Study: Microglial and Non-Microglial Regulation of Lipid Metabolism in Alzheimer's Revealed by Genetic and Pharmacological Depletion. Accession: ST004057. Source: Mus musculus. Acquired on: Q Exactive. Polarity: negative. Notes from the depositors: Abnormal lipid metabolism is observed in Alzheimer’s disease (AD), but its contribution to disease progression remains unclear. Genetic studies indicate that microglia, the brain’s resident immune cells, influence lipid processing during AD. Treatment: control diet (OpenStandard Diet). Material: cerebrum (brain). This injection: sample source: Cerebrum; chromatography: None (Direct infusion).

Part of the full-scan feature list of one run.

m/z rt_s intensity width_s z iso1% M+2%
612.395 198 1.5e4 3 - - -
618.879 198 1.5e4 4 - - -
914.581 198 1.5e4 4 - - -
823.530 198 1.4e4 7 - - -
973.548 198 1.4e4 6 - - -
734.953 198 1.3e4 9 - - -
876.620 199 6.0e4 3 1 48 -
807.547 199 5.4e4 4 - - -
876.585 199 4.8e4 3 1 58 -
822.542 199 4.8e4 4 - - -
763.000 199 3.9e4 6 - - -
850.568 199 3.0e4 5 - - -
875.609 199 2.6e4 5 - - -
596.469 199 1.8e4 5 - - -
761.949 199 1.4e4 10 - - -
783.978 199 1.1e4 6 - - -
721.479 199 1.1e4 4 - - -
598.358 200 2.0e4 8 - - -
649.406 200 1.5e4 5 - - -
692.412 200 9.7e3 5 - - -
559.951 200 4.4e4 9 - - -
699.476 200 2.3e4 9 - - -
597.404 200 1.1e4 9 - - -
659.945 201 2.7e4 16 - - -
626.949 201 2.7e4 8 - - -
861.942 201 1.4e4 9 - - -
784.949 202 1.2e4 5 - - -
808.929 202 1.1e4 5 - - -
810.559 202 1.0e4 5 - - -
618.329 202 1.6e4 5 - - -
917.485 203 1.4e4 4 - - -
714.469 203 1.4e4 3 - - -
799.534 203 1.2e4 8 - - -
765.523 204 1.5e4 4 - - -
609.948 205 3.7e4 7 - - -
886.937 205 1.4e4 4 - - -
983.843 205 1.3e4 5 - - -
618.376 205 1.3e4 11 - - -
902.950 205 1.3e4 6 - - -
796.509 205 3.4e4 11 - - -
594.960 205 2.4e4 8 - - -
817.500 205 2.1e4 8 - - -
725.936 205 1.9e4 7 - - -
783.498 205 1.8e4 15 - - -
796.444 205 1.4e4 4 - - -
752.959 205 1.4e4 5 - - -
589.185 205 1.3e4 6 - - -
804.535 205 1.3e4 7 - - -
993.925 205 1.0e4 4 - - -
668.961 206 2.8e4 20 - - -
937.938 206 2.8e4 14 - - -
807.532 206 2.4e4 8 - - -
623.295 206 2.4e4 6 - - -
718.958 206 2.2e4 5 2 130 -
774.999 206 2.2e4 16 - - -
790.936 206 2.0e4 7 - - -
606.377 206 1.8e4 8 - - -
902.836 206 1.3e4 7 - - -
975.779 206 3.6e4 4 1 45 -
853.576 206 2.8e4 3 - - -
871.531 206 2.6e4 13 1 45 -
784.511 206 2.4e4 8 - - -
660.386 206 1.8e4 10 - - -
747.494 206 1.7e4 13 - - -
634.335 206 1.6e4 5 - - -
792.386 206 1.3e4 8 - - -
734.970 207 5.3e4 13 - - -
785.550 207 5.2e4 3 - - -
722.970 207 5.0e4 2 - - -
821.543 207 4.9e4 4 - - -
710.970 207 4.1e4 11 - - -
838.539 207 4.1e4 6 - - -
688.480 207 4.1e4 6 - - -
855.499 207 4.0e4 4 - - -
643.381 207 3.9e4 4 - - -
812.578 207 3.8e4 10 - - -
831.535 207 3.8e4 4 - - -
746.970 207 3.8e4 5 - - -
676.947 207 3.7e4 5 - - -
749.529 207 3.5e4 4 - - -
664.425 207 3.4e4 7 - - -
781.532 207 3.3e4 5 - - -
862.555 207 3.3e4 6 - - -
727.544 207 3.2e4 2 - - -
796.483 207 3.0e4 7 - - -
721.461 207 3.0e4 9 2 84 -
835.563 207 2.9e4 10 - - -
751.544 207 2.9e4 13 - - -
825.930 207 2.9e4 5 - - -
744.951 207 2.8e4 7 - - -
802.956 207 2.8e4 5 - - -
877.624 207 2.5e4 8 - - -
651.405 207 2.4e4 8 - - -
686.855 207 2.3e4 9 - - -
797.514 207 2.3e4 3 - - -
647.463 207 2.3e4 4 - - -
814.593 207 2.3e4 6 - - -
787.394 207 2.3e4 7 - - -
557.308 207 2.2e4 6 - - -
681.471 207 2.2e4 3 - - -
729.541 207 2.2e4 6 - - -
700.985 207 2.1e4 6 - - -
778.572 207 2.1e4 17 - - -
942.805 207 2.1e4 6 - - -
582.385 207 2.0e4 6 - - -
825.452 207 2.0e4 4 - - -
880.509 207 1.9e4 6 - - -
694.356 207 1.8e4 11 - - -
711.365 207 1.8e4 9 - - -
973.548 207 1.7e4 9 - - -
713.546 207 1.7e4 3 - - -
617.369 207 1.7e4 5 - - -
783.978 207 1.7e4 8 - - -
841.566 207 1.6e4 7 - - -
690.386 207 1.6e4 7 - - -
633.331 207 1.6e4 5 - - -
721.479 207 1.5e4 6 - - -
586.349 207 1.4e4 7 - - -
625.942 207 1.4e4 8 - - -
711.977 207 4.7e4 8 - - -
772.526 207 2.9e4 11 - - -
742.536 207 2.9e4 4 - - -
966.849 207 2.8e4 27 - - -
877.588 207 2.2e4 6 - - -
902.932 207 2.0e4 9 - - -
693.766 207 1.9e4 4 - - -
690.942 207 1.8e4 19 - - -
729.012 207 1.8e4 8 - - -
693.798 207 1.7e4 4 - - -
704.404 207 1.6e4 5 - - -
834.567 209 5.0e4 15 1 46 -
678.401 209 4.0e4 8 - - -
976.927 209 3.3e4 10 - - -
870.619 209 2.7e4 13 - - -
860.542 209 2.5e4 14 - - -
699.978 209 2.3e4 9 2 94 -
842.503 209 2.1e4 7 - - -
789.475 209 1.6e4 4 - - -
794.947 209 4.1e4 3 - - -
842.931 209 3.8e4 7 - - -
787.566 209 3.6e4 23 - - -
771.475 209 3.2e4 6 - - -
904.945 209 3.1e4 6 - - -
742.938 209 3.0e4 2 - - -
736.438 209 2.9e4 10 - - -
775.932 209 2.2e4 7 - - -
888.847 209 2.0e4 2 - - -
785.992 209 2.0e4 4 - - -
624.951 209 1.9e4 10 - - -
642.943 210 4.0e4 11 - - -
920.940 210 1.8e4 4 - - -
571.349 210 1.7e4 10 - - -
603.249 210 1.7e4 3 - - -
944.540 210 1.5e4 3 - - -
912.564 210 1.3e4 4 - - -
609.947 211 3.9e4 3 - - -
908.922 211 1.5e4 8 - - -
799.535 211 1.4e4 6 - - -
797.514 211 1.3e4 5 - - -
580.270 212 6.2e4 3 - - -
892.615 212 5.9e4 6 - - -
844.604 212 5.8e4 4 - - -
711.475 212 5.8e4 3 - - -
938.830 212 5.6e4 6 - - -
734.469 212 5.6e4 10 - - -
710.468 212 5.6e4 4 - - -
712.484 212 5.6e4 6 2 92 -
973.835 212 5.2e4 4 - - -
892.530 212 5.0e4 4 1 38 -
759.476 212 5.0e4 3 2 94 -
722.468 212 4.7e4 3 2 61 -
810.943 212 4.6e4 21 - - -
678.401 212 4.4e4 9 - - -
868.948 212 4.3e4 15 - - -
678.463 212 4.1e4 9 - - -
806.527 212 3.9e4 14 - - -
685.515 212 3.8e4 4 - - -
728.558 212 3.3e4 6 - - -
746.468 212 3.3e4 3 - - -
796.985 212 3.2e4 4 - - -
722.511 212 3.1e4 4 - - -
724.498 212 3.0e4 10 - - -
699.476 212 2.8e4 7 - - -
828.933 212 2.7e4 4 - - -
720.516 212 2.5e4 6 - - -
710.371 212 2.4e4 9 - - -
936.838 212 2.0e4 21 - - -
940.827 212 2.0e4 3 - - -
782.432 212 1.9e4 13 - - -
794.567 212 1.9e4 5 - - -
976.782 212 1.9e4 5 - - -
948.838 212 1.7e4 14 - - -
925.923 212 1.7e4 3 - - -
795.977 212 1.7e4 4 - - -
866.588 212 1.5e4 5 - - -
571.162 212 1.5e4 6 - - -
841.566 212 1.5e4 8 - - -
993.925 212 1.4e4 5 - - -
714.469 212 1.2e4 5 - - -
861.546 213 4.9e4 6 - - -
596.400 213 4.3e4 10 - - -
846.526 213 3.9e4 10 - - -
861.592 213 3.8e4 4 - - -
618.964 213 3.6e4 5 - - -
803.560 213 3.1e4 5 - - -
758.469 213 3.0e4 4 - - -
795.514 213 3.0e4 8 - - -
908.638 213 2.9e4 5 - - -
888.479 213 2.8e4 17 - - -
860.523 213 2.7e4 6 - - -
703.402 213 2.6e4 6 - - -
695.462 213 2.5e4 12 1 57 -
830.589 213 2.5e4 4 - - -
758.386 213 2.4e4 4 - - -
913.578 213 2.4e4 4 - - -
986.931 213 2.1e4 9 - - -
666.441 213 2.1e4 13 - - -
813.581 213 1.9e4 12 - - -
856.927 213 1.6e4 3 - - -
850.568 213 1.4e4 4 - - -
780.528 213 4.0e4 4 - - -
843.592 213 3.7e4 4 - - -
624.278 213 3.6e4 4 - - -
902.636 213 3.0e4 5 - - -
818.580 213 2.7e4 5 - - -
919.835 213 2.6e4 11 - - -
768.528 213 2.4e4 8 - - -
600.510 213 2.4e4 6 - - -
864.611 213 2.4e4 5 - - -
595.385 213 2.1e4 5 - - -
768.544 213 2.0e4 10 - - -
590.949 213 2.0e4 21 - - -
649.406 213 1.8e4 7 - - -
856.604 213 1.8e4 6 - - -
782.532 213 1.7e4 11 - - -
856.506 213 1.6e4 4 - - -
797.487 213 1.5e4 9 - - -
858.619 213 1.5e4 4 - - -
598.358 213 1.5e4 9 - - -
796.542 213 1.3e4 5 - - -
670.957 214 1.5e4 5 - - -
634.324 216 1.4e4 3 - - -
605.369 216 1.0e4 4 - - -
822.524 216 3.5e4 8 - - -
654.289 216 1.8e4 7 - - -
765.524 216 1.7e4 5 - - -
690.385 216 1.6e4 2 - - -
693.674 216 1.6e4 4 - - -
778.573 216 1.6e4 4 - - -
722.338 216 1.5e4 8 - - -
733.962 216 1.4e4 4 - - -
858.620 216 1.4e4 8 - - -
875.608 216 1.3e4 4 - - -
684.955 216 1.2e4 7 - - -
834.473 216 1.2e4 4 - - -
816.530 216 1.2e4 6 - - -
712.368 216 1.2e4 3 - - -
783.978 216 1.1e4 4 - - -
804.535 216 1.1e4 6 - - -
762.518 218 1.5e4 10 - - -
582.384 218 1.1e4 5 - - -
645.448 218 9.9e3 3 - - -
634.335 219 1.1e4 3 - - -
576.952 221 3.1e4 3 - - -
758.495 221 2.7e4 10 - - -
936.838 221 2.6e4 8 - - -
958.918 221 2.4e4 9 - - -
618.376 221 2.0e4 5 - - -
709.941 221 1.6e4 4 - - -
771.954 221 1.4e4 5 - - -
878.929 221 1.2e4 5 - - -
799.536 221 9.8e3 8 - - -
850.521 221 5.7e4 2 - - -
673.392 221 5.2e4 2 - - -
710.431 221 5.1e4 2 - - -
938.830 221 5.0e4 3 - - -
934.939 221 5.0e4 2 - - -
718.464 221 4.9e4 2 - - -
876.934 221 4.8e4 3 - - -
665.438 221 4.7e4 7 - - -
750.542 221 4.6e4 2 1 72 -
664.346 221 4.5e4 3 1 29 -
726.944 221 4.4e4 8 - - -
836.574 221 4.3e4 3 - - -
807.498 221 4.3e4 2 - - -
763.000 221 4.3e4 3 - - -
768.955 221 4.1e4 2 - - -
975.780 221 3.8e4 2 - - -
592.947 221 3.7e4 7 - - -
678.463 221 3.5e4 9 - - -
630.375 221 3.4e4 2 - - -
724.498 221 3.4e4 3 - - -
676.947 221 3.3e4 3 - - -
892.530 221 3.2e4 6 - - -
710.949 221 3.1e4 6 - - -
780.527 221 3.1e4 5 - - -
954.839 221 3.1e4 4 - - -
941.802 221 3.0e4 2 - - -
720.515 221 2.8e4 3 - - -
749.530 221 2.5e4 2 - - -
908.922 221 2.4e4 5 - - -
659.547 221 2.3e4 10 - - -
902.931 221 2.2e4 10 - - -
948.838 221 2.0e4 10 - - -
902.636 221 1.9e4 3 - - -
681.471 221 1.9e4 3 - - -
591.182 221 1.9e4 2 - - -
603.249 221 1.9e4 3 - - -
886.938 221 1.8e4 7 - - -
704.404 221 1.8e4 11 - - -
718.958 221 1.8e4 7 - - -
652.966 221 1.8e4 3 - - -
961.936 221 1.8e4 4 - - -
902.545 221 1.8e4 4 - - -
675.939 221 1.7e4 3 - - -
807.533 221 1.7e4 5 - - -
721.282 221 1.7e4 3 - - -
618.330 221 1.7e4 4 - - -
858.926 221 1.6e4 4 - - -
552.973 221 1.6e4 4 - - -
756.934 221 1.6e4 7 - - -
812.940 221 1.4e4 4 - - -
747.495 221 1.4e4 12 - - -
775.933 221 1.3e4 6 - - -
882.848 222 1.4e4 7 - - -
644.957 222 1.5e4 9 - - -
700.985 222 1.2e4 8 - - -
796.985 224 3.2e4 9 - - -
783.977 224 1.6e4 5 - - -
825.929 224 1.6e4 6 - - -
856.927 224 1.5e4 7 - - -
679.466 224 1.5e4 10 - - -
762.495 224 5.8e4 3 - - -
712.986 224 4.4e4 2 - - -
710.970 224 4.2e4 7 - - -
759.977 224 4.0e4 5 - - -
776.554 224 2.0e4 4 - - -
699.978 224 1.8e4 11 - - -
606.377 224 1.8e4 8 - - -
872.635 224 1.4e4 5 - - -
596.400 225 3.8e4 3 - - -
838.539 225 2.9e4 14 - - -
917.486 225 1.9e4 6 - - -
880.501 225 1.9e4 5 - - -
754.440 225 1.6e4 6 - - -
742.384 225 1.6e4 6 - - -
940.827 225 1.4e4 10 - - -
604.324 225 1.4e4 7 - - -
602.969 225 1.4e4 9 - - -
789.476 225 1.4e4 2 - - -
704.302 225 1.4e4 3 - - -
752.959 225 1.2e4 12 - - -
913.527 225 1.1e4 7 - - -
863.608 225 5.2e4 3 - - -
643.381 225 2.7e4 10 - - -
892.642 225 2.4e4 9 - - -
793.499 225 1.8e4 6 - - -
866.588 225 1.6e4 7 - - -
841.566 225 1.5e4 3 - - -
725.936 226 2.2e4 8 - - -
621.420 226 1.6e4 7 - - -
744.552 227 1.6e4 7 - - -
749.530 227 1.6e4 5 - - -
776.556 227 1.4e4 5 - - -
649.406 227 1.1e4 4 - - -
659.945 228 2.4e4 10 - - -
858.925 228 1.4e4 4 - - -
875.609 228 1.4e4 3 - - -
835.569 228 1.3e4 2 - - -
850.569 228 1.0e4 6 - - -
718.464 228 3.0e4 7 - - -
617.330 228 1.1e4 4 - - -
835.563 228 1.1e4 2 - - -
858.620 228 1.0e4 6 - - -
796.445 228 9.7e3 4 - - -
721.334 229 2.4e4 7 - - -
634.334 229 1.4e4 3 - - -
770.969 229 1.1e4 3 - - -
797.514 229 9.7e3 4 - - -
652.966 229 9.4e3 7 - - -
894.940 229 1.4e4 4 - - -
841.566 231 1.1e4 4 - - -
750.480 231 8.0e3 3 - - -
696.466 233 1.3e4 4 - - -
621.420 233 1.3e4 6 - - -
819.534 233 1.2e4 4 - - -
645.447 233 1.1e4 6 - - -
617.870 233 1.0e4 5 - - -
764.521 233 6.1e4 3 1 45 -
876.934 233 5.9e4 8 - - -
660.952 233 5.6e4 8 - - -
794.545 233 5.5e4 3 - - -
741.382 233 5.3e4 7 - - -
796.484 233 5.3e4 3 1 34 -
892.530 233 5.3e4 2 - - -
732.479 233 5.1e4 3 - - -
842.931 233 5.0e4 7 - - -
694.954 233 4.8e4 8 - - -
710.949 233 4.7e4 7 - - -
835.487 233 4.5e4 3 - - -
